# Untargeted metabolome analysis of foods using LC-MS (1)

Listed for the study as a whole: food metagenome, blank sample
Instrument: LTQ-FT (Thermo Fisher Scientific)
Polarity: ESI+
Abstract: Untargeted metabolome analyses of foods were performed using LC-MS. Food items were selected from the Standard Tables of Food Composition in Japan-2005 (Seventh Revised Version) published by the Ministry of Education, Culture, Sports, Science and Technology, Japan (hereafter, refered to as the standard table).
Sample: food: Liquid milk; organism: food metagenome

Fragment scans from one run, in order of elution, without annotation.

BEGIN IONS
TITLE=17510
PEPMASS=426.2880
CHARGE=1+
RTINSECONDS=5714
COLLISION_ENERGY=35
408.1959 100
281.1021 55
396.2213 27
311.2532 20
370.6567 12
339.2581 11
357.3626 10
163.1293 10
332.1445 8
381.2503 8
151.0477 7
407.4670 7
361.0631 5
375.4546 5
END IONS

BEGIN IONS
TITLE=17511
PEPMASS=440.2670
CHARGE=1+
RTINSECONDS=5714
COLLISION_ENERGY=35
422.3876 100
295.1366 81
385.7016 48
424.9887 38
339.3070 27
133.0834 25
405.0038 18
353.4320 16
180.9401 12
320.0106 11
394.3539 8
335.2159 8
209.2100 6
404.0882 6
END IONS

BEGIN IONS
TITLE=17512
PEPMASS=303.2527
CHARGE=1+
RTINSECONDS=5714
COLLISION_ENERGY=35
285.3160 100
END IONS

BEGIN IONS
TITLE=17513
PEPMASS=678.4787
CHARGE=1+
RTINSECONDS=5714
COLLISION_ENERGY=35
661.4446 100
291.1521 28
530.1420 11
406.4425 10
424.9398 6
579.1805 6
491.5216 5
535.1152 5
622.2966 4
659.7047 4
362.9315 3
535.7519 2
END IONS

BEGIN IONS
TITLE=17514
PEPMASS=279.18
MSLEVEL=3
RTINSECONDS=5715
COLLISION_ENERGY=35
221.2196 100
261.2203 40
237.3510 29
182.9452 24
90.8683 17
123.1287 14
243.2247 14
196.2646 12
191.0645 11
169.1256 10
233.1037 9
163.2222 7
217.2431 6
96.6825 5
END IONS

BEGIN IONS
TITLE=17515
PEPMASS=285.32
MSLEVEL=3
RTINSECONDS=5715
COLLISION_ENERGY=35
229.1509 100
211.0947 53
97.0574 38
109.0649 30
94.9934 23
217.3276 18
136.9594 15
151.1158 14
99.0820 8
89.2011 8
84.9916 4
117.2997 4
123.4333 3
127.0187 3
END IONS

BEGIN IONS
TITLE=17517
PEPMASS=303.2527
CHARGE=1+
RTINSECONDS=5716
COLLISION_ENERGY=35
285.2949 100
262.8998 3
END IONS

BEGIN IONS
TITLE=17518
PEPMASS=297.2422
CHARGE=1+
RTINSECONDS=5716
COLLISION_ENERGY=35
279.1891 100
239.1542 8
196.9946 4
237.2340 4
211.0763 3
153.0271 3
139.0345 3
END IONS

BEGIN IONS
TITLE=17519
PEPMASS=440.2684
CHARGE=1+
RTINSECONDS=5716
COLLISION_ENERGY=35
422.1653 100
386.9225 35
293.2565 20
259.2026 15
368.1249 12
295.1937 12
404.8690 11
333.7484 11
353.1921 11
423.0088 10
404.1441 10
364.7498 9
318.1288 9
182.7973 9
END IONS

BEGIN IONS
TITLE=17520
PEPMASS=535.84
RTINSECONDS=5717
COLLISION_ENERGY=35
517.9661 100
481.9519 78
517.2130 68
373.2929 66
501.5804 53
219.8372 46
497.0905 35
474.9570 31
331.3276 30
472.3996 16
397.1057 10
END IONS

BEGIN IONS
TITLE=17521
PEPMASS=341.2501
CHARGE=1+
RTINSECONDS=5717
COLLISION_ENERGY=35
323.3206 100
257.0454 9
247.1107 7
171.0545 6
287.1548 6
169.0221 5
251.3106 5
159.0032 5
227.0803 4
173.0294 4
210.7752 4
109.0191 3
147.0345 3
233.2275 3
END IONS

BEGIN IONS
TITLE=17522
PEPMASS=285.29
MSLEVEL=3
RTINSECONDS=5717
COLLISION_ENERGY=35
229.2452 100
211.0972 89
95.0483 31
109.0555 28
123.1370 24
97.0551 15
136.7791 15
193.2892 10
89.0774 10
110.8312 9
150.2242 8
267.3962 7
151.1180 6
130.8780 5
END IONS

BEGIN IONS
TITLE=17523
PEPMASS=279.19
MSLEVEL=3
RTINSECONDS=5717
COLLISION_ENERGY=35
221.1047 100
261.2232 74
237.2188 70
183.0860 48
203.0489 39
190.2198 31
130.8019 21
168.9608 19
135.0540 19
235.1634 18
137.1011 17
109.1930 16
179.0621 12
187.3312 12
END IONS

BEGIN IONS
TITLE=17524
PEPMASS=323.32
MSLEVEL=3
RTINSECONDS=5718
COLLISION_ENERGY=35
305.2350 100
168.8974 27
182.9724 25
253.0561 15
295.2102 13
239.2889 13
179.2596 12
171.0735 11
153.0355 9
175.0419 9
131.2724 8
148.9969 8
139.0132 8
281.4917 7
END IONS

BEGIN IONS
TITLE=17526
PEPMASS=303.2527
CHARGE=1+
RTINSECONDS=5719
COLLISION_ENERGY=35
285.3218 100
END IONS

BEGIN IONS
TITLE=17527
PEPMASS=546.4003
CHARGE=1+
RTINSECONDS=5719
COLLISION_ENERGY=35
529.2402 100
335.1399 3
441.3408 2
END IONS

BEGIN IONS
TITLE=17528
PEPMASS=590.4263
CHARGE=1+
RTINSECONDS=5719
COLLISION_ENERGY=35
573.2885 100
447.3882 6
485.3611 4
334.9153 3
555.3102 2
END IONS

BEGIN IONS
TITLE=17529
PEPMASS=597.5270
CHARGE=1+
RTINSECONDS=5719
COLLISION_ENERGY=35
523.7274 100
369.4473 64
541.2976 53
579.4238 37
311.1223 27
540.5942 15
520.2120 14
329.2858 14
521.9340 12
399.2516 10
316.1074 9
292.7565 9
216.0108 8
492.3287 7
END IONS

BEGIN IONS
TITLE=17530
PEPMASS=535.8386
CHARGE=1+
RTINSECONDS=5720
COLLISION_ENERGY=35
517.2675 100
518.5034 48
257.1254 37
415.0402 36
330.3971 34
419.2759 25
310.1555 21
367.3305 21
461.3598 18
477.4967 15
445.2890 15
450.2044 15
499.5472 14
245.1409 6
END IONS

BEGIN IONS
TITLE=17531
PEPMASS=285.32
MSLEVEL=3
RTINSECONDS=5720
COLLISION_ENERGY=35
229.1681 100
210.9913 97
137.0795 28
110.9500 28
108.9281 28
94.9898 27
123.1234 23
96.9366 21
112.9177 13
85.0569 10
124.9607 9
82.8775 6
141.0144 5
120.9108 5
END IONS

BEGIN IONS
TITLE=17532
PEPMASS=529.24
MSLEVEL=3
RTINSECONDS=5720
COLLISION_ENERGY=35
335.1396 100
403.3647 87
221.1409 82
291.4259 74
165.3859 58
176.8985 47
422.8796 36
299.1461 30
235.0508 25
279.3330 20
317.1395 17
END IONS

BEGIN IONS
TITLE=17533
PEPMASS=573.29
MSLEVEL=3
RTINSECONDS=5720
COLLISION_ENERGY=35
291.3600 100
529.3857 89
247.4393 36
447.2452 32
335.1608 24
379.2380 21
204.9915 16
255.0796 14
555.8328 10
300.0714 10
360.3401 7
END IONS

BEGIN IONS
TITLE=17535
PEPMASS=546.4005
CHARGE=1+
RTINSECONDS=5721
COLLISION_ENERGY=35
529.3443 100
335.3119 9
254.9364 3
END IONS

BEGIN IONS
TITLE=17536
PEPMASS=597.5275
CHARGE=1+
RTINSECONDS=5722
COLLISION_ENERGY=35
523.6066 100
369.4178 64
540.7297 13
541.4218 13
311.2070 12
579.3870 8
309.3340 7
554.4880 5
360.3981 5
213.1114 5
445.4793 4
327.2729 4
373.8251 4
514.2411 3
END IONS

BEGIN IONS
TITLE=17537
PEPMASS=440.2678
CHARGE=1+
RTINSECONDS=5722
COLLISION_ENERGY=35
422.3411 100
281.0892 52
386.3549 40
353.0757 35
193.1296 31
404.8199 26
213.1882 26
343.1845 22
404.0655 21
201.0509 21
357.3344 20
191.2198 19
159.1019 16
431.3481 16
END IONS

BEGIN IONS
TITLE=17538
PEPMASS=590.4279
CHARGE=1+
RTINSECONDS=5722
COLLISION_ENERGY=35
573.4590 100
572.8272 37
447.2865 8
485.2625 6
506.1880 5
235.0832 4
353.4268 4
334.8657 3
530.5488 2
221.2250 2
END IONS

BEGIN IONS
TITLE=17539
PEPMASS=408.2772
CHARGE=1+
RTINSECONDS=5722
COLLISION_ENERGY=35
337.6616 100
171.0883 95
373.2465 83
377.8264 72
146.9605 63
160.1384 46
341.3988 43
225.1369 40
391.4124 39
169.8080 38
206.1394 38
334.1568 34
177.1363 31
358.8189 26
END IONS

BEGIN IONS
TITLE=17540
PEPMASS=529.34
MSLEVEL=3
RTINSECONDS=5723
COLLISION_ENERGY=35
403.2271 100
335.1370 44
317.3005 20
492.7856 11
252.8294 10
326.3756 9
278.9673 9
209.2211 8
257.2163 7
189.1338 7
485.3628 7
441.4281 6
247.2700 6
163.2292 6
END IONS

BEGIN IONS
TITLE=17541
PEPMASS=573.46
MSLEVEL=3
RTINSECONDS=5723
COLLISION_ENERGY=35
291.3437 100
529.1845 79
254.9525 72
246.9476 69
191.0083 48
512.3361 46
305.2762 27
340.8580 25
358.8796 25
447.3337 24
270.9938 22
END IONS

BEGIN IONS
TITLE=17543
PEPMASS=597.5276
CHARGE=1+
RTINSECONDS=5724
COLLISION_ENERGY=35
523.7084 100
351.4075 46
369.6517 44
541.2847 39
560.9617 24
369.0280 23
537.7541 16
579.5635 9
393.3602 8
293.2049 8
423.6561 7
501.7023 7
512.3165 6
281.3428 4
END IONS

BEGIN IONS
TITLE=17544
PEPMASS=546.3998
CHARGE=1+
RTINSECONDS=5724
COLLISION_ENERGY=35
529.2990 100
403.2459 4
335.3622 3
291.0504 3
END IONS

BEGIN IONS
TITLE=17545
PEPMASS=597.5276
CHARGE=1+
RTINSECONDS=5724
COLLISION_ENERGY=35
523.5309 100
524.6787 70
369.2299 55
370.1635 53
541.4340 33
580.2810 33
494.5939 30
351.2046 29
352.2190 24
550.2767 22
581.2350 20
559.3976 20
466.4218 18
554.0625 15
END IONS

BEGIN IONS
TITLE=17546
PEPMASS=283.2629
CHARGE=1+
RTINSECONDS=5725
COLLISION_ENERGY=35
229.2186 100
211.0307 87
267.2755 42
94.9269 39
137.0858 37
123.0242 34
109.0163 27
110.9645 12
96.9455 11
208.8165 6
225.1158 6
249.2578 5
151.0748 5
257.2496 5
END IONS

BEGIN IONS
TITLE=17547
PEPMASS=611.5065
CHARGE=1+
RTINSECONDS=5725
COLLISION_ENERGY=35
327.4050 100
495.5406 46
356.1346 24
355.2131 23
309.3040 22
513.3217 10
593.4534 7
383.3561 5
279.1086 4
507.3145 4
339.1326 4
281.2444 4
401.1158 3
565.0434 3
END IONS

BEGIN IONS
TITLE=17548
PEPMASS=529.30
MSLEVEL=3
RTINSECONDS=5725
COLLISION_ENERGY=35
403.3405 100
335.2219 47
273.2198 25
271.3796 23
209.2369 18
291.1859 14
423.1119 13
191.2712 12
173.2172 10
278.9794 10
246.9386 7
175.1271 7
167.1078 7
289.1956 7
END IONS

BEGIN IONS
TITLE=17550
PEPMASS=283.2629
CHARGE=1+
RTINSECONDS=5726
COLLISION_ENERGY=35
265.2245 100
247.2914 32
225.0196 11
199.2037 10
135.0529 6
213.2032 6
170.9825 6
149.0099 6
227.1327 6
120.9585 4
185.0486 4
125.0453 4
123.0845 3
163.1207 3
END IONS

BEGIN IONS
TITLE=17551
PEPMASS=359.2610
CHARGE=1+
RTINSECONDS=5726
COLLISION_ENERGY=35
341.3445 100
251.3012 42
265.2236 23
247.1914 8
315.2982 3
310.0635 2
317.7076 2
END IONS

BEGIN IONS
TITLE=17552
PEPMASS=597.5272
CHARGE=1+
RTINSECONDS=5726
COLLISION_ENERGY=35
539.8527 100
523.5556 84
369.2314 81
376.2973 65
457.2722 50
541.2078 42
351.7678 39
351.0424 35
582.0722 32
595.7437 25
463.1986 22
388.0857 14
END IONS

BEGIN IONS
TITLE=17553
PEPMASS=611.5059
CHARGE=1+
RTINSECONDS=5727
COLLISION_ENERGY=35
327.3307 100
356.1881 25
495.4697 21
355.3254 14
267.9381 9
593.6503 7
309.2624 7
512.8984 5
221.1396 4
329.1438 4
557.5605 4
565.2579 4
487.9296 4
371.9193 3
END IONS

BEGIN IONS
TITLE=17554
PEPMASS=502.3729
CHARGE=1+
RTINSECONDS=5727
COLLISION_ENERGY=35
485.2784 100
359.0979 4
END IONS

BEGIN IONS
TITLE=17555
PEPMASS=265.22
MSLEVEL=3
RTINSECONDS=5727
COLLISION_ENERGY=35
247.2186 100
149.0613 6
135.1032 5
221.1658 4
177.0356 4
223.2072 3
125.1512 3
96.9925 3
137.0307 2
193.4050 2
END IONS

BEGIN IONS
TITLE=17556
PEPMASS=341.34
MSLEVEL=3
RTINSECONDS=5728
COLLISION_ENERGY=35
233.1300 100
323.3004 61
173.0360 31
251.2727 29
158.7071 18
211.3652 17
247.2234 13
END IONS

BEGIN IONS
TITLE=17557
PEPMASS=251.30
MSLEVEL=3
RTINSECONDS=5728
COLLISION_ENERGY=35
233.1212 100
137.0851 41
135.2723 23
END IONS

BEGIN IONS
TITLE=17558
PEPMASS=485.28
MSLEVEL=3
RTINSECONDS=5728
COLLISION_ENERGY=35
359.2257 100
291.3077 35
315.1869 16
164.8937 11
209.0206 10
123.2341 6
253.0045 6
252.3300 5
220.9458 5
271.3093 4
176.8345 3
END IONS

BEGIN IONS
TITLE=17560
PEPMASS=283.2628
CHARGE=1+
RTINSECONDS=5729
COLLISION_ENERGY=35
265.2513 100
247.2859 41
213.2108 11
135.1282 9
120.9083 9
163.1165 8
225.0894 7
151.0956 7
199.1286 6
100.9565 5
139.1167 4
155.0073 4
184.9903 4
149.0877 3
END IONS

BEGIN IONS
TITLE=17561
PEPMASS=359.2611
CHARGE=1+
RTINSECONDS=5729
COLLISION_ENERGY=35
341.2702 100
251.2955 24
323.0605 4
233.2105 3
186.9688 2
191.1012 2
END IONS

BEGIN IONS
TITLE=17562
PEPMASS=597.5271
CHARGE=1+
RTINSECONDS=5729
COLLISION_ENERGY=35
524.5540 100
523.4873 99
369.2320 68
542.3802 55
567.4120 42
352.0948 28
351.3414 27
314.3332 23
370.3429 23
312.0181 20
291.2026 19
541.1201 19
549.4077 18
331.0679 18
END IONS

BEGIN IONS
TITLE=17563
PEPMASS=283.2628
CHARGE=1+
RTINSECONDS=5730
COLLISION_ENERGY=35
229.2348 100
211.0616 78
108.9716 32
122.9802 28
94.8880 27
193.1611 19
267.2231 18
137.0602 16
110.9641 16
97.0023 16
103.0059 7
276.2358 4
226.2258 4
121.0032 3
END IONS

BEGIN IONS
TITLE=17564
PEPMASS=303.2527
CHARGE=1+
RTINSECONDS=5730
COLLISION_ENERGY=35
286.2764 100
END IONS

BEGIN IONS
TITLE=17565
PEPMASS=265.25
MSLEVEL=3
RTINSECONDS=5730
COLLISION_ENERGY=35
247.2201 100
125.0482 16
177.1607 15
165.0249 11
162.9405 7
149.2146 6
219.2023 6
183.1025 6
151.0274 5
137.2194 5
237.2143 5
229.3561 4
139.0061 2
140.9393 2
END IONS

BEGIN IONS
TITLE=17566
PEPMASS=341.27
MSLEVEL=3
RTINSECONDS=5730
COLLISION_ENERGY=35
233.0906 100
251.2776 96
247.1335 55
173.0361 30
144.9401 23
149.2816 20
201.1835 19
205.1779 19
106.9606 17
159.0835 16
111.0101 15
137.0699 15
156.8979 14
249.2964 14
END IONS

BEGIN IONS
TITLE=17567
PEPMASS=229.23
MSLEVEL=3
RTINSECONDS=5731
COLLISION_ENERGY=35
178.6866 100
88.7527 33
102.9215 21
75.0723 21
187.0703 19
177.0878 12
END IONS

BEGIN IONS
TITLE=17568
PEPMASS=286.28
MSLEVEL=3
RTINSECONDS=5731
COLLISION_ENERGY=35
230.1970 100
211.6200 30
212.2526 28
94.9962 28
121.1516 22
123.2525 22
193.9208 22
124.1665 17
110.8683 16
137.0396 16
131.8631 14
99.0291 13
138.0114 12
108.8806 11
END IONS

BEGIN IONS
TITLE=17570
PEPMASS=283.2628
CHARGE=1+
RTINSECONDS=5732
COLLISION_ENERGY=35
265.1965 100
247.2289 49
135.1561 13
199.1313 13
227.0529 8
149.1025 8
157.1708 6
237.2907 6
150.9785 5
224.9404 5
94.9246 4
184.8229 4
213.0511 4
241.2543 4
END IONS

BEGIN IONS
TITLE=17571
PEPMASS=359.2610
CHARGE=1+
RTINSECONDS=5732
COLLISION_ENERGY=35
341.3315 100
251.2958 29
265.2222 11
247.2132 4
233.2804 3
315.2578 3
END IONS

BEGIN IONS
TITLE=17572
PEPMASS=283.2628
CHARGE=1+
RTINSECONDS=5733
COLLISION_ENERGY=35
229.1508 100
211.1855 89
267.2417 45
109.0883 42
123.0095 36
136.9390 23
95.0144 21
97.0799 10
111.0241 9
85.0173 6
117.0383 6
270.8566 5
112.9546 5
145.0250 4
END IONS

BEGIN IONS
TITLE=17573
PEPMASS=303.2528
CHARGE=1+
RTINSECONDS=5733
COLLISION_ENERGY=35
286.1974 100
END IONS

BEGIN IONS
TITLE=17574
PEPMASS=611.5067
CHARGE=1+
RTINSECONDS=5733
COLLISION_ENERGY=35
327.3977 100
356.1855 20
309.3507 17
355.0706 9
519.6326 8
507.3766 7
534.9711 6
495.6925 5
287.2823 5
268.0013 4
513.1530 4
371.9630 3
313.0839 3
267.0033 2
END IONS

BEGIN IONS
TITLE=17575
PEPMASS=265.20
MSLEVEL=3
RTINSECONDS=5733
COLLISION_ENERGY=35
247.2536 100
109.1548 11
151.1087 9
165.1923 8
98.8882 7
122.9262 4
149.1212 4
209.1432 4
121.1409 4
135.2194 3
163.1513 3
110.8705 3
193.3841 3
94.9553 3
END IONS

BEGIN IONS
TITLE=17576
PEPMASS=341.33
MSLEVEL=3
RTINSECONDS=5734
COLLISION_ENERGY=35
251.2562 100
233.3570 40
323.1469 37
120.9156 34
259.2510 25
149.1201 22
172.9872 16
159.0475 14
338.5452 8
273.2350 8
204.9756 6
163.2320 6
227.2716 6
135.1544 5
END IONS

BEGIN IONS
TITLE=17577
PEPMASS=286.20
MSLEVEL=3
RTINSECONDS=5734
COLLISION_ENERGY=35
230.3094 100
212.2404 65
95.0752 45
229.3549 37
137.2473 31
123.1920 25
211.2469 23
108.9146 18
159.0409 17
110.0549 16
268.1448 15
124.1779 13
95.9922 13
102.7483 12
END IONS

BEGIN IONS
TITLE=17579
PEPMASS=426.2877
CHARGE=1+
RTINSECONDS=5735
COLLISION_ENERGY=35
408.1256 100
409.2450 38
390.3695 24
357.1492 19
339.2317 17
379.2848 14
381.0856 14
221.0987 14
358.3344 12
391.0244 11
335.7152 8
384.8035 8
377.2915 7
340.2082 7
END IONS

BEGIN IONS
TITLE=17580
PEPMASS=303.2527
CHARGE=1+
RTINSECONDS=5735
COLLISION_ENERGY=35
286.2905 100
163.1107 2
280.7186 2
END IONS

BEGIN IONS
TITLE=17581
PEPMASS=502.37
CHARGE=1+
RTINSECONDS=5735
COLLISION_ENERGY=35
485.1980 100
END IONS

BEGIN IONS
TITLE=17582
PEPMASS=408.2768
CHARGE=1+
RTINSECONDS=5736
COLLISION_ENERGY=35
359.2600 100
390.1573 99
391.1243 53
372.8255 38
343.3977 27
263.2335 19
299.1680 18
147.0366 15
379.2939 14
271.1513 13
265.2075 13
355.2242 12
315.7168 11
314.0212 11
END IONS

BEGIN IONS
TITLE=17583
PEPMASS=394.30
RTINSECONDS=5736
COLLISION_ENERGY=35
376.2067 100
345.1005 66
327.1501 64
362.8221 46
153.0352 43
332.2823 38
239.2534 28
294.3653 23
376.8741 21
182.9538 21
366.2573 19
168.9931 18
391.8687 17
268.2162 15
END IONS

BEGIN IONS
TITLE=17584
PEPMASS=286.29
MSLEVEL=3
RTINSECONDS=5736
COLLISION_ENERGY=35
211.9856 100
230.2099 89
110.5416 23
203.0602 21
193.2281 15
194.0208 14
94.7957 12
229.2386 12
111.1881 9
138.0285 9
109.8264 8
97.8136 8
81.0370 7
96.8743 6
END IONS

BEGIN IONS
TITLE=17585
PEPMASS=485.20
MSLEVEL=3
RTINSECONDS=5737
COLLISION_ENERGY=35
359.2377 100
291.3099 35
441.2621 8
271.0943 8
209.0784 5
335.3394 5
221.0960 5
176.9877 5
279.0099 5
247.2131 4
235.1813 4
165.0176 4
163.2793 3
315.1367 3
END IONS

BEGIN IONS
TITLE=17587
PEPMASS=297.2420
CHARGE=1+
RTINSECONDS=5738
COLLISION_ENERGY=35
279.2050 100
239.2326 25
261.1960 5
237.2545 4
196.9384 4
221.1439 4
203.0655 3
138.9781 3
255.2781 3
122.9843 2
152.8365 2
END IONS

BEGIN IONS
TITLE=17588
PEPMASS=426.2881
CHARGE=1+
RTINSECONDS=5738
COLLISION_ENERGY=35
408.0132 100
339.2936 31
409.0258 24
391.2112 23
281.1492 20
380.3712 19
197.2389 15
149.0751 13
366.0161 12
384.6725 10
293.3124 9
383.7363 9
377.1338 8
395.1879 8
END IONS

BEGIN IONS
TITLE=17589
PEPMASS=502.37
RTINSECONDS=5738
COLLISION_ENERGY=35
485.2573 100
484.4945 9
359.2458 3
END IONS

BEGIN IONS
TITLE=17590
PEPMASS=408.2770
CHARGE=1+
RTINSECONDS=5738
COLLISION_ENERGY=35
359.3160 100
341.2932 63
366.9395 52
377.2663 48
373.0369 43
281.3172 41
342.6808 26
318.8490 25
337.3556 24
185.1865 24
391.3372 18
355.2738 17
287.1022 17
356.0342 16
END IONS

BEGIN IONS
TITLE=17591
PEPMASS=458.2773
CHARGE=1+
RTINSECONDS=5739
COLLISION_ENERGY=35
441.3441 100
439.7658 10
440.6870 9
315.1330 4
END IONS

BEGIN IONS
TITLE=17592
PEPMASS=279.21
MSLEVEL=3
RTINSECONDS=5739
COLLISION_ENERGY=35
221.1520 100
183.0569 42
237.3670 40
261.4328 22
203.1414 20
148.9507 19
243.3705 16
161.1113 13
150.9642 12
165.1240 11
92.9038 10
195.2929 10
233.2971 9
223.0750 9
END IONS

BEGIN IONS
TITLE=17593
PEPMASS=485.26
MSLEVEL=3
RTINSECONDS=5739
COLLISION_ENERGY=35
359.1461 100
291.2416 17
271.2597 6
165.0589 5
253.1011 3
397.3949 2
235.1552 2
335.3768 2
END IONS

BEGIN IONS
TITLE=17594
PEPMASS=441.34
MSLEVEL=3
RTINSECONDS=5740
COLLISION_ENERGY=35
315.2371 100
165.1235 19
305.4327 4
END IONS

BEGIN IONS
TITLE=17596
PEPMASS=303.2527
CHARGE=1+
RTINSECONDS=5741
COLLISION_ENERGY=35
285.2961 100
END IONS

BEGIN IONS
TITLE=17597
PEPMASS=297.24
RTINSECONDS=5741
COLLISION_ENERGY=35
279.2060 100
239.2307 15
197.0652 5
237.2444 3
139.0549 3
253.2665 3
221.2711 3
211.1342 2
END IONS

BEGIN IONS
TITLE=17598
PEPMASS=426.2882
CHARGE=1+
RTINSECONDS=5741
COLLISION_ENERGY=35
408.2394 100
407.4185 65
391.0614 26
333.3370 21
228.0773 21
281.0017 19
386.2105 18
377.8239 18
357.3265 17
164.9620 16
140.8680 15
332.2562 14
282.9716 13
266.9945 12
END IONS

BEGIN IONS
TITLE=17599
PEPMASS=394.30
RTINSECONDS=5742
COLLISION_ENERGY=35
341.3578 100
363.1763 94
359.2007 78
376.2895 74
353.2251 51
209.1125 39
377.4020 37
161.1687 27
392.1357 23
349.7951 14
275.2800 8
363.9341 7
379.1261 6
END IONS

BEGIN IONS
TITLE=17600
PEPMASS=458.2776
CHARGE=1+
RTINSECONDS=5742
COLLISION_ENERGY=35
441.3485 100
440.1792 7
409.3707 4
391.3977 2
END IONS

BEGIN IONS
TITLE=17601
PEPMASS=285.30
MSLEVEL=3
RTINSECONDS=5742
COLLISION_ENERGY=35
229.2756 100
210.9523 59
109.0844 37
95.0456 28
122.9513 26
110.9683 24
137.1430 18
97.0557 11
193.0273 11
139.0287 5
80.8255 5
191.0020 4
170.9235 4
151.1282 4
END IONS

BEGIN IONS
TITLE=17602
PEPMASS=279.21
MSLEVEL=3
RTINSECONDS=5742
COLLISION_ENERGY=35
221.1922 100
237.3038 26
261.2219 20
243.1674 13
182.8020 11
203.0613 11
95.1842 8
110.8394 8
96.9269 6
169.1504 6
180.9611 6
163.3388 5
121.1678 5
251.3356 3
END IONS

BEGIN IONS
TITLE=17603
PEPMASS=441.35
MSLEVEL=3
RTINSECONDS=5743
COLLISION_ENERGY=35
315.0206 100
389.5274 25
291.0367 8
334.5318 6
246.9018 2
220.8593 2
END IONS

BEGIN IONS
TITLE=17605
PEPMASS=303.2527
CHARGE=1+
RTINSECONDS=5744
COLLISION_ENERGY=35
285.3088 100
END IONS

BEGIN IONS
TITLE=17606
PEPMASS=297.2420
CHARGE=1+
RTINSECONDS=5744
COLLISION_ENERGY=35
279.1685 100
239.2798 14
197.1045 10
139.0304 6
210.9074 3
261.1133 2
END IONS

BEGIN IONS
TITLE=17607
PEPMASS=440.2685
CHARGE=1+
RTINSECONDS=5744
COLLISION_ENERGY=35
422.3105 100
391.0854 54
401.7498 35
399.3151 29
421.2273 29
386.7785 28
197.1296 27
349.7487 26
347.2299 24
373.1247 23
353.8158 22
153.1631 18
276.1641 17
319.0605 16
END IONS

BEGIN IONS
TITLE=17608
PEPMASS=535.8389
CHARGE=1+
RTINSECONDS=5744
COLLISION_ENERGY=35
517.5106 100
526.4877 65
518.3522 62
259.0855 46
434.8820 43
324.1025 32
315.2623 32
359.9304 18
445.2634 15
460.2267 10
END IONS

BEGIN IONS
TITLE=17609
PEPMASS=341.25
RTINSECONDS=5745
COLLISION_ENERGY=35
323.3725 100
211.0905 16
247.1958 16
305.2971 13
173.1714 7
169.0922 6
299.0914 5
332.3670 5
143.0357 5
263.1039 4
123.0773 4
291.2468 4
130.9989 4
251.2357 3
END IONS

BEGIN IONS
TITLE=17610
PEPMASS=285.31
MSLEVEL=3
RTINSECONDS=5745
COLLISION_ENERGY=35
229.1898 100
210.7826 34
137.0099 30
95.0820 23
110.9946 21
122.8571 17
151.1439 16
193.3654 12
END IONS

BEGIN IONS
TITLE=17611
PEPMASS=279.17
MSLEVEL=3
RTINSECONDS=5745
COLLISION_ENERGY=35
221.0718 100
261.1936 65
237.1476 57
203.1593 35
183.1301 26
119.2281 15
217.2621 10
251.1653 9
137.1432 8
187.1200 8
165.1500 7
146.8626 7
92.9483 6
161.2568 6
END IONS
